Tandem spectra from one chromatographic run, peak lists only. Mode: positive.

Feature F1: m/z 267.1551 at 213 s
[[87.047,23]|[108.127,4]|[117.094,15]|[131.070,22]|[149.097,21]|[168.101,9]|[173.100,16]|[175.076,21]|[187.058,19]|[189.128,13]|[220.144,23]|[222.282,4]|[230.078,11]|[233.115,10]|[248.082,11]|[249.109,13]|[249.140,19]|[250.160,20]|[251.061,10]|[251.128,15]|[251.166,17]|[265.092,27]|[265.134,17]|[267.154,100]]

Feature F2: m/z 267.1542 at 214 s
[[81.074,100]|[123.042,53]|[127.113,97]|[151.078,74]|[161.126,68]|[179.141,44]|[192.092,76]|[213.124,65]|[232.185,74]|[249.143,44]|[250.147,50]|[251.121,79]]

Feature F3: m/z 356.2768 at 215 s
[[97.104,63]|[113.048,55]|[153.091,68]|[174.115,79]|[182.150,53]|[183.103,45]|[203.081,58]|[203.144,82]|[205.158,39]|[211.096,47]|[220.117,68]|[229.034,66]|[239.063,66]|[278.848,39]|[285.108,39]|[285.189,63]|[291.040,63]|[293.035,79]|[304.087,68]|[305.168,58]|[313.134,45]|[323.193,55]|[327.114,79]|[337.127,50]|[340.243,66]|[353.378,50]|[354.161,45]|[354.206,100]]

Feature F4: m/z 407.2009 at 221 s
[[109.061,15]|[123.051,14]|[143.108,15]|[167.108,20]|[181.098,16]|[199.063,17]|[207.068,14]|[209.085,16]|[225.108,14]|[237.078,15]|[247.127,13]|[251.125,84]|[252.131,33]|[259.195,12]|[265.149,19]|[290.090,16]|[293.055,17]|[293.103,14]|[301.108,14]|[309.172,17]|[309.200,14]|[309.235,15]|[330.310,19]|[362.185,20]|[369.177,14]|[389.195,13]|[391.243,12]|[407.207,100]]

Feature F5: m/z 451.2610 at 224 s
[[99.042,73]|[123.044,63]|[171.099,49]|[193.081,51]|[215.146,59]|[233.078,53]|[243.129,55]|[245.139,100]|[249.143,47]|[251.127,67]|[257.121,49]|[263.137,55]|[279.154,63]|[292.152,65]|[293.133,67]|[300.096,51]|[323.050,51]|[336.188,69]|[342.188,76]|[373.240,61]|[396.241,57]|[413.228,49]|[414.223,53]|[433.322,61]|[442.260,59]|[448.746,84]|[449.206,96]|[449.254,69]]

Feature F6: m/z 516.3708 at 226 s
[[107.088,15]|[115.077,20]|[117.096,24]|[133.084,15]|[171.101,12]|[173.116,35]|[191.129,15]|[193.142,14]|[194.148,17]|[205.090,17]|[207.068,16]|[231.167,19]|[243.123,18]|[246.138,17]|[249.172,17]|[266.199,14]|[280.954,14]|[308.132,14]|[363.087,17]|[365.246,20]|[395.484,14]|[403.057,14]|[416.241,21]|[461.290,21]|[499.351,100]|[500.355,33]|[513.268,17]|[516.367,13]]

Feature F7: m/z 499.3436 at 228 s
[[99.047,15]|[113.060,14]|[115.074,19]|[117.091,39]|[133.084,100]|[134.090,15]|[167.080,15]|[173.117,17]|[175.129,18]|[191.127,18]|[219.061,15]|[228.061,15]|[233.079,18]|[236.134,15]|[249.174,64]|[271.098,16]|[307.193,22]|[308.100,20]|[365.253,18]|[402.202,21]|[412.151,18]|[423.288,32]|[453.733,15]|[460.687,16]|[470.260,19]|[488.185,19]|[497.271,15]|[499.346,52]]

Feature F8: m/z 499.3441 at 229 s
[[113.061,20]|[115.077,13]|[117.093,26]|[133.085,33]|[134.086,29]|[153.092,16]|[167.114,19]|[173.118,25]|[174.116,17]|[179.104,15]|[181.090,13]|[182.992,16]|[191.128,49]|[191.155,13]|[197.048,16]|[209.122,13]|[233.078,15]|[242.165,14]|[249.170,44]|[272.136,17]|[303.161,14]|[307.208,26]|[392.090,16]|[479.199,14]|[484.216,14]|[484.278,14]|[497.128,14]|[499.349,100]]

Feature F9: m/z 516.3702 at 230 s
[[115.077,12]|[123.044,16]|[123.079,15]|[133.086,25]|[151.041,14]|[159.115,12]|[161.093,14]|[173.111,12]|[174.121,14]|[187.118,14]|[191.131,14]|[192.114,19]|[217.181,13]|[263.179,12]|[276.108,14]|[280.177,16]|[288.082,12]|[307.208,25]|[308.234,12]|[309.133,15]|[365.240,16]|[453.183,18]|[472.290,16]|[479.307,15]|[496.298,14]|[499.349,100]|[499.419,12]|[500.354,27]]

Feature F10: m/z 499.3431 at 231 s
[[97.065,34]|[99.082,49]|[113.046,34]|[115.075,38]|[117.076,40]|[117.099,51]|[133.089,38]|[140.068,36]|[163.111,32]|[173.117,32]|[181.087,36]|[191.131,68]|[193.090,36]|[211.131,36]|[239.162,51]|[245.130,32]|[249.170,100]|[253.148,36]|[255.136,35]|[271.099,34]|[291.136,38]|[315.192,39]|[325.180,39]|[389.224,34]|[435.215,36]|[440.194,48]|[497.234,38]|[497.274,53]]

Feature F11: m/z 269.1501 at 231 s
[[107.057,20]|[121.086,20]|[163.022,29]|[171.047,8]|[173.088,29]|[181.087,20]|[182.083,16]|[191.108,5]|[206.132,15]|[211.131,15]|[231.115,19]|[235.132,13]|[235.172,25]|[240.130,45]|[250.144,12]|[251.163,18]|[253.076,24]|[253.174,17]|[269.153,100]]

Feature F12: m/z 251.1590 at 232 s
[[135.118,13]|[165.096,13]|[173.126,13]|[174.142,13]|[183.143,16]|[195.107,13]|[201.051,11]|[206.075,17]|[222.155,13]|[223.096,18]|[251.161,100]]

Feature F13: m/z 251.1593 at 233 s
[[143.084,8]|[166.998,11]|[169.122,12]|[175.153,6]|[193.960,8]|[197.107,7]|[202.988,3]|[212.177,4]|[215.021,7]|[223.034,8]|[251.161,100]]

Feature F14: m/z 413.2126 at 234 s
[[99.047,19]|[119.093,23]|[120.080,15]|[153.092,14]|[173.061,20]|[211.131,15]|[229.100,16]|[251.163,21]|[253.139,17]|[263.160,25]|[283.148,16]|[288.147,15]|[292.068,23]|[295.224,16]|[296.169,21]|[297.099,19]|[354.079,27]|[355.065,16]|[361.163,33]|[363.187,20]|[367.114,15]|[377.233,24]|[394.203,22]|[395.128,18]|[398.143,16]|[399.192,32]|[411.259,17]|[413.217,100]]

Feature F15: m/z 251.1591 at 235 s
[[123.044,43]|[123.082,55]|[151.112,59]|[153.121,57]|[163.109,41]|[165.100,53]|[175.068,65]|[187.118,55]|[197.012,55]|[205.121,55]|[222.078,67]|[232.082,65]|[233.113,100]|[233.159,65]|[233.203,41]|[235.187,57]]

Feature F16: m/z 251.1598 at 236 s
[[107.088,30]|[167.108,14]|[170.142,19]|[173.092,25]|[180.070,24]|[181.093,17]|[183.068,12]|[215.059,18]|[223.174,14]|[229.083,26]|[230.012,13]|[233.153,22]|[234.153,13]|[245.065,22]|[251.161,100]]

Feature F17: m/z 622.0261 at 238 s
[[155.104,24]|[179.139,23]|[205.098,27]|[221.935,25]|[230.952,23]|[243.953,27]|[271.187,24]|[273.188,23]|[278.088,33]|[285.018,34]|[287.940,23]|[297.192,24]|[335.214,31]|[347.162,30]|[363.156,28]|[379.232,23]|[391.176,23]|[405.115,27]|[408.738,23]|[429.080,24]|[437.199,27]|[464.994,23]|[490.181,24]|[502.524,23]|[541.085,27]|[578.664,24]|[620.306,23]|[622.022,100]]

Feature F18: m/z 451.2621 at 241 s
[[133.102,20]|[139.049,32]|[147.092,23]|[169.102,17]|[169.122,18]|[211.169,21]|[218.151,21]|[225.112,19]|[227.137,18]|[261.174,21]|[262.027,21]|[262.179,21]|[305.210,18]|[309.163,21]|[317.171,17]|[332.216,20]|[332.656,23]|[335.183,28]|[380.085,19]|[409.068,21]|[417.253,25]|[429.732,22]|[431.259,21]|[433.186,20]|[433.256,18]|[447.865,22]|[449.262,23]|[451.264,100]]

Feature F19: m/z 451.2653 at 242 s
[[110.069,31]|[127.075,19]|[173.103,18]|[183.065,18]|[190.063,19]|[215.056,24]|[226.111,28]|[227.126,30]|[228.127,20]|[245.140,20]|[335.179,61]|[336.192,22]|[337.112,21]|[337.160,18]|[349.203,24]|[377.186,18]|[389.169,27]|[393.228,18]|[404.089,20]|[432.272,25]|[433.257,24]|[434.255,20]|[435.264,24]|[444.184,29]|[448.016,21]|[449.251,49]|[449.379,27]|[451.269,100]]

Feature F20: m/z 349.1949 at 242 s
[[123.083,10]|[165.137,12]|[183.100,12]|[220.067,10]|[220.102,15]|[224.088,11]|[232.103,18]|[242.062,13]|[259.182,13]|[267.060,9]|[275.083,13]|[289.161,10]|[302.221,8]|[327.118,7]|[331.164,6]|[347.176,20]|[349.196,100]]

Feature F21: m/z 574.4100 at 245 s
[[115.076,21]|[117.091,15]|[171.109,17]|[178.127,23]|[185.083,18]|[191.130,16]|[201.071,16]|[204.090,19]|[231.130,15]|[241.035,16]|[249.106,15]|[249.173,17]|[261.110,60]|[284.131,16]|[289.205,15]|[301.166,17]|[309.192,19]|[333.132,16]|[337.203,17]|[365.251,21]|[403.193,18]|[455.152,20]|[458.301,16]|[498.123,20]|[502.818,21]|[554.742,22]|[557.386,100]|[558.383,26]]

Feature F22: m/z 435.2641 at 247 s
[[126.104,27]|[159.090,30]|[162.105,23]|[172.103,24]|[173.118,19]|[189.117,28]|[199.099,22]|[200.044,25]|[213.114,38]|[227.128,52]|[228.130,26]|[231.118,25]|[259.130,25]|[261.095,25]|[271.137,20]|[285.115,28]|[297.109,27]|[300.914,21]|[320.150,21]|[361.168,29]|[364.207,21]|[401.156,19]|[401.218,49]|[402.204,21]|[403.260,23]|[418.714,27]|[421.179,21]|[435.270,100]]

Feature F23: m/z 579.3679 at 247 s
[[89.059,4]|[133.086,6]|[165.093,3]|[175.102,3]|[199.093,3]|[203.104,4]|[205.089,3]|[209.081,3]|[221.143,3]|[223.120,3]|[231.103,3]|[233.154,3]|[267.158,4]|[325.222,4]|[337.196,3]|[347.205,3]|[368.232,4]|[391.198,3]|[417.183,5]|[464.271,3]|[479.071,3]|[487.358,3]|[504.324,3]|[505.263,3]|[522.348,3]|[559.324,3]|[576.408,3]|[579.369,100]]

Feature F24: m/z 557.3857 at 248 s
[[97.065,22]|[113.067,30]|[121.105,28]|[125.100,28]|[133.089,89]|[163.075,24]|[173.114,37]|[191.125,100]|[191.149,26]|[199.127,23]|[214.122,22]|[231.160,22]|[232.164,26]|[233.175,26]|[249.166,26]|[249.187,24]|[255.149,22]|[261.109,34]|[307.216,36]|[321.153,26]|[333.106,22]|[358.698,22]|[410.132,30]|[443.207,22]|[486.290,24]|[504.341,24]|[554.277,25]|[555.310,35]]

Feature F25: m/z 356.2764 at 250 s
[[99.045,10]|[123.120,17]|[127.072,10]|[140.148,14]|[170.053,19]|[191.141,12]|[195.076,12]|[203.129,18]|[207.108,19]|[215.124,10]|[217.137,13]|[219.179,12]|[223.079,10]|[227.010,9]|[247.170,9]|[259.179,14]|[263.144,12]|[269.079,9]|[278.097,11]|[319.199,9]|[320.200,10]|[323.093,17]|[323.132,15]|[338.266,10]|[340.210,14]|[347.685,17]|[354.242,12]|[356.277,100]]

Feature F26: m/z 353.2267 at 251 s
[[125.056,19]|[127.079,14]|[134.012,17]|[159.077,15]|[165.124,15]|[188.119,18]|[189.137,24]|[211.146,23]|[249.093,23]|[272.208,8]|[283.192,14]|[293.134,19]|[298.112,15]|[316.200,20]|[335.189,17]|[346.194,20]|[351.173,26]|[351.206,17]|[353.229,100]]

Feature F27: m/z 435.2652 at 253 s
[[201.119,46]|[209.110,49]|[209.162,69]|[231.136,54]|[235.935,74]|[245.164,82]|[252.135,54]|[255.164,51]|[257.076,59]|[265.140,54]|[267.249,82]|[278.137,67]|[303.160,59]|[306.121,85]|[310.987,67]|[317.174,46]|[363.216,41]|[373.193,41]|[375.219,74]|[381.187,64]|[394.174,100]|[398.304,51]|[411.265,69]|[412.652,97]|[417.240,54]|[433.212,46]|[433.257,59]|[435.267,95]]

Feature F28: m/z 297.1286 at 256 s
[[80.948,22]|[98.070,21]|[109.067,20]|[175.152,12]|[180.145,16]|[193.059,23]|[199.080,18]|[215.070,21]|[231.033,14]|[267.051,20]|[268.077,22]|[269.069,13]|[273.095,18]|[279.201,22]|[288.329,5]|[295.186,10]|[297.132,100]]

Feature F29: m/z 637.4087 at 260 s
[[99.080,6]|[131.086,6]|[167.064,7]|[223.165,8]|[227.073,6]|[231.136,6]|[241.103,8]|[249.150,8]|[271.105,5]|[284.171,8]|[293.171,10]|[349.194,6]|[359.152,7]|[367.171,5]|[368.213,8]|[381.243,7]|[384.196,7]|[386.142,9]|[402.234,5]|[437.257,6]|[455.228,6]|[460.183,6]|[474.142,7]|[617.451,6]|[621.379,7]|[622.329,6]|[635.374,17]|[637.413,100]]

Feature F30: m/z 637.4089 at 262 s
[[133.063,7]|[133.079,5]|[157.086,5]|[163.050,5]|[165.125,6]|[169.047,5]|[177.060,6]|[179.072,4]|[179.128,6]|[202.060,7]|[233.090,6]|[249.181,5]|[259.092,5]|[285.138,5]|[333.203,5]|[335.221,5]|[365.143,5]|[381.048,6]|[451.102,5]|[470.078,6]|[569.653,7]|[593.171,7]|[599.225,6]|[619.285,5]|[634.336,5]|[635.296,6]|[635.368,7]|[637.414,100]]

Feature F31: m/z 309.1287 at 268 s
[[99.046,34]|[100.019,35]|[107.085,28]|[122.107,36]|[123.039,25]|[125.093,17]|[126.987,25]|[131.084,22]|[133.102,24]|[140.108,34]|[143.105,20]|[151.114,20]|[160.116,18]|[163.111,29]|[166.956,18]|[179.101,21]|[185.115,30]|[206.126,28]|[211.165,23]|[213.112,27]|[235.132,24]|[275.215,28]|[290.246,18]|[292.200,21]|[293.215,39]|[297.267,32]|[307.192,22]|[309.127,100]]

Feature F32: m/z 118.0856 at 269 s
[[118.087,100]|[118.124,25]]

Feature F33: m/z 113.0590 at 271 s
[[113.060,100]]

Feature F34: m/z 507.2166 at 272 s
[[166.082,4]|[177.113,5]|[179.102,4]|[183.062,4]|[187.120,4]|[198.131,5]|[200.067,4]|[204.047,4]|[229.106,5]|[233.072,4]|[245.136,4]|[253.214,4]|[262.104,4]|[265.104,100]|[265.189,5]|[265.984,4]|[266.106,29]|[291.159,4]|[311.215,4]|[313.168,4]|[333.084,4]|[360.251,4]|[389.196,6]|[416.252,4]|[435.256,4]|[491.336,8]|[493.209,4]|[505.263,4]]

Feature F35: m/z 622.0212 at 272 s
[[102.066,23]|[124.084,20]|[125.100,17]|[199.093,33]|[217.104,21]|[219.211,19]|[245.928,21]|[246.138,21]|[248.932,22]|[267.151,17]|[269.941,19]|[269.997,17]|[319.142,23]|[337.193,23]|[339.122,19]|[371.760,18]|[381.164,23]|[393.968,19]|[429.219,19]|[455.973,24]|[483.768,24]|[539.315,23]|[601.309,20]|[603.330,23]|[605.369,20]|[619.420,18]|[620.345,21]|[622.031,100]]

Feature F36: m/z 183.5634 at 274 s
[[124.986,28]|[132.969,22]|[141.957,18]|[143.957,14]|[145.019,25]|[151.058,21]|[155.071,17]|[156.070,19]|[161.013,20]|[163.027,21]|[172.050,32]|[178.976,17]|[179.023,100]|[181.033,25]|[181.062,41]]

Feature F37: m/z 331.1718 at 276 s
[[112.105,3]|[113.059,100]|[114.065,40]|[115.060,4]|[130.087,6]|[173.131,6]|[179.099,11]|[196.043,3]|[223.129,6]|[229.112,6]|[249.115,5]|[255.094,5]|[272.086,5]|[277.221,7]|[279.194,4]|[286.978,3]|[293.754,3]|[312.155,3]|[315.230,3]|[329.196,4]]

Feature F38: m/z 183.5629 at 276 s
[[95.860,28]|[97.979,41]|[98.001,12]|[124.989,38]|[125.004,26]|[131.974,24]|[137.093,23]|[140.974,6]|[143.003,32]|[145.017,36]|[154.059,11]|[159.969,73]|[161.011,34]|[165.093,26]|[172.057,100]|[175.031,28]|[180.025,11]|[181.060,31]|[181.100,25]|[182.056,34]]

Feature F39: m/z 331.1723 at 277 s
[[113.060,100]|[113.098,12]|[114.102,23]|[126.064,26]|[160.091,27]|[163.040,20]|[179.024,22]|[189.164,23]|[216.067,19]|[223.076,22]|[233.048,19]|[243.045,20]|[250.150,23]|[277.205,22]|[291.081,18]|[304.365,25]|[329.012,14]|[329.163,21]]

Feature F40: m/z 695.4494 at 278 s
[[103.080,10]|[149.130,12]|[163.075,10]|[165.073,10]|[240.229,22]|[255.135,10]|[313.204,12]|[321.097,10]|[343.327,11]|[347.150,10]|[365.287,11]|[367.143,13]|[373.270,16]|[379.145,12]|[427.274,17]|[429.211,12]|[441.218,11]|[447.186,12]|[475.247,11]|[479.089,12]|[487.178,14]|[518.346,11]|[564.124,14]|[604.766,14]|[627.180,11]|[693.404,11]|[693.790,13]|[695.456,100]]

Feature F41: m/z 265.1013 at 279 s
[[107.087,34]|[109.062,15]|[119.097,26]|[161.133,17]|[191.105,23]|[202.123,40]|[209.079,16]|[216.017,27]|[249.137,15]|[249.181,17]|[265.104,100]]

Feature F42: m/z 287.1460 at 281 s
[[113.061,100]|[114.062,24]|[121.103,14]|[181.026,20]|[210.923,16]|[240.232,18]|[241.236,13]|[245.105,21]|[246.119,30]|[251.143,18]|[271.180,9]|[285.297,16]]

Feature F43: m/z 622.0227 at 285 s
[[148.082,15]|[151.075,22]|[155.141,15]|[167.062,17]|[191.086,19]|[211.111,16]|[212.198,17]|[227.128,16]|[254.942,15]|[267.100,19]|[291.915,22]|[307.148,15]|[349.965,17]|[351.961,17]|[356.850,17]|[416.298,16]|[434.223,20]|[455.267,16]|[479.190,16]|[511.182,23]|[539.914,19]|[542.365,17]|[577.247,16]|[602.322,19]|[604.293,19]|[619.346,16]|[619.378,30]|[622.027,100]]

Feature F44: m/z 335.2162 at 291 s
[[101.026,22]|[121.103,9]|[143.106,11]|[152.046,10]|[153.077,13]|[155.067,10]|[170.953,18]|[187.096,13]|[209.116,12]|[217.070,14]|[221.152,10]|[223.094,20]|[237.185,10]|[248.110,11]|[259.121,13]|[267.158,15]|[277.161,11]|[293.113,11]|[296.121,16]|[299.220,9]|[309.003,9]|[315.283,9]|[316.171,14]|[316.185,11]|[317.118,8]|[333.154,11]|[333.212,10]|[335.220,100]]

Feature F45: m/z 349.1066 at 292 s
[[96.082,13]|[97.116,12]|[101.060,14]|[113.062,18]|[127.077,24]|[137.058,17]|[141.016,21]|[177.039,14]|[183.116,13]|[185.015,11]|[197.014,17]|[255.176,10]|[265.059,12]|[273.187,11]|[283.181,12]|[288.122,17]|[295.234,17]|[296.223,12]|[305.120,11]|[305.181,13]|[306.187,10]|[309.037,19]|[331.186,13]|[332.187,19]|[333.098,17]|[347.146,18]|[347.175,16]|[349.108,100]]

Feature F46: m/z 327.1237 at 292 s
[[91.055,12]|[93.074,15]|[105.067,14]|[107.079,10]|[112.029,11]|[116.986,14]|[125.089,10]|[133.104,12]|[135.078,10]|[137.097,13]|[139.020,100]|[140.023,18]|[151.067,9]|[153.090,33]|[154.095,19]|[157.032,24]|[162.981,9]|[165.089,11]|[172.103,11]|[179.074,10]|[201.110,11]|[236.820,9]|[249.057,10]|[249.218,9]|[277.121,12]|[280.130,12]|[291.191,10]|[318.662,11]]

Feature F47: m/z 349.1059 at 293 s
[[111.041,12]|[113.063,7]|[160.103,9]|[166.090,9]|[170.048,8]|[172.861,9]|[179.013,12]|[193.079,11]|[193.134,9]|[197.022,8]|[225.111,7]|[243.135,7]|[247.138,7]|[291.047,11]|[296.141,9]|[297.208,7]|[305.102,9]|[305.130,9]|[307.112,10]|[313.168,7]|[330.943,8]|[330.997,9]|[331.099,8]|[331.194,7]|[332.183,8]|[347.216,7]|[347.276,8]|[349.108,100]]

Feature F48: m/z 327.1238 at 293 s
[[83.085,10]|[97.027,10]|[98.987,9]|[99.046,9]|[111.045,8]|[122.019,8]|[125.100,9]|[135.080,14]|[139.021,100]|[139.112,10]|[140.024,11]|[153.090,51]|[157.030,31]|[171.112,12]|[174.993,32]|[193.106,11]|[195.101,9]|[222.989,7]|[227.166,8]|[250.998,11]|[252.999,7]|[263.072,11]|[291.101,9]|[293.174,10]|[293.216,10]|[294.218,7]|[305.146,12]|[307.189,8]]

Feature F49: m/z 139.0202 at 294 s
[[84.962,25]|[102.969,25]|[120.985,23]|[122.019,27]|[139.021,100]]

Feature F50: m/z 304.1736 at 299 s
[[101.062,25]|[113.059,100]|[114.064,12]|[115.070,20]|[130.082,15]|[144.027,28]|[155.027,23]|[187.072,10]|[221.155,21]|[222.187,12]|[225.040,16]|[228.037,19]|[236.900,18]|[236.986,15]|[244.930,22]|[267.197,15]|[272.155,35]|[281.091,26]|[287.150,25]|[287.210,49]|[288.106,16]|[294.089,21]]

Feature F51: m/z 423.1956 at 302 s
[[84.907,4]|[118.065,13]|[125.098,19]|[129.056,20]|[151.083,19]|[161.055,15]|[181.082,19]|[193.048,12]|[195.126,14]|[201.150,11]|[211.131,19]|[216.179,16]|[279.118,15]|[355.061,13]|[360.183,14]|[362.075,10]|[363.217,8]|[367.152,17]|[377.229,17]|[387.019,11]|[389.311,23]|[404.221,19]|[421.253,9]|[423.194,100]]

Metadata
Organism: Homo sapiens
Acquired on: maXis
Method: reverse phase C18, positive ESI, Maxis Impact II
Time: Week 3
Clinical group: healthy
Material: skin swab, lower back
Study: Lululemon clothes study
Repository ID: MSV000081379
